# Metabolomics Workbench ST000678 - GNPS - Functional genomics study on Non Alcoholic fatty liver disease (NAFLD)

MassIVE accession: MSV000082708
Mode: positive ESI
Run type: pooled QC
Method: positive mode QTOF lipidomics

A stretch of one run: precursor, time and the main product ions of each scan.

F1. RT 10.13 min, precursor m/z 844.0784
# m/z (Th)	Height
313.273	5
339.288	4
521.458	22
523.470	4
545.454	30
547.472	29
571.471	18
573.486	32
575.502	100
577.519	30
601.517	7
827.708	8

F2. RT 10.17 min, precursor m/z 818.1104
# m/z (Th)	Height
313.268	11
340.290	8
518.528	11
519.435	25
523.472	8
535.481	13
545.455	26
547.455	15
547.480	37
549.483	100
563.499	19
573.477	16
575.505	33
603.531	11

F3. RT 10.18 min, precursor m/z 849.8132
# m/z (Th)	Height
548.475	45
549.478	78
550.484	76
551.493	44
552.496	32
575.497	29
576.504	70
577.509	100
578.512	88
603.526	17
604.532	25
605.541	23
606.543	23
832.736	23

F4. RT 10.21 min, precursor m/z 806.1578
# m/z (Th)	Height
184.075	29
507.435	77
507.462	32
521.459	63
535.475	97
535.488	30
537.483	100
547.471	24
549.485	29
551.494	40
563.493	31
575.490	33
743.473	22
771.710	57

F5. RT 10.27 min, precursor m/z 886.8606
# m/z (Th)	Height
561.484	16
563.499	9
573.481	6
575.501	35
587.501	100
589.516	73
599.498	5
601.517	66
603.534	17
615.533	42
627.527	6
632.632	5
851.744	6
869.755	33

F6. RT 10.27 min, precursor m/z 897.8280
# m/z (Th)	Height
339.289	15
551.502	66
552.505	98
573.486	60
574.490	100
575.502	23
597.486	13
598.490	27
599.503	15
623.499	24
624.505	57
627.533	40
628.536	81
880.746	55

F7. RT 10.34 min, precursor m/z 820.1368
# m/z (Th)	Height
521.460	85
523.497	18
547.480	85
549.487	100
549.517	36
551.489	33
551.518	63
575.493	77
575.518	22
577.513	6
577.531	26
603.513	11
603.551	17
802.835	13

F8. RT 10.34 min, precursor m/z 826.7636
# m/z (Th)	Height
524.478	3
525.477	7
526.478	10
527.481	6
550.487	4
551.496	14
552.498	20
553.501	15
554.518	5
555.519	4
579.531	7
580.526	9
581.531	7
826.767	100

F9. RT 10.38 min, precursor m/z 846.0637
# m/z (Th)	Height
523.482	18
547.465	66
548.484	11
549.491	29
563.503	45
573.484	13
573.513	11
575.503	90
576.508	22
577.524	100
591.550	20
601.519	10
603.534	26
811.733	18

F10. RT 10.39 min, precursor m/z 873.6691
# m/z (Th)	Height
549.487	33
550.490	48
573.488	36
574.489	67
575.502	81
576.507	23
577.515	15
578.522	9
600.507	14
601.515	20
602.521	29
603.534	90
604.538	100
856.738	22

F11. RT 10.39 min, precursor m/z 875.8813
# m/z (Th)	Height
339.289	10
340.293	7
549.488	10
550.491	16
575.500	81
576.504	100
577.516	28
578.518	35
601.518	19
602.521	32
603.532	58
604.535	85
630.554	9
858.761	38

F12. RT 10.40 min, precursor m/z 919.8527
# m/z (Th)	Height
88.113	20
606.555	3
613.892	26
614.896	55
615.896	21
919.848	100
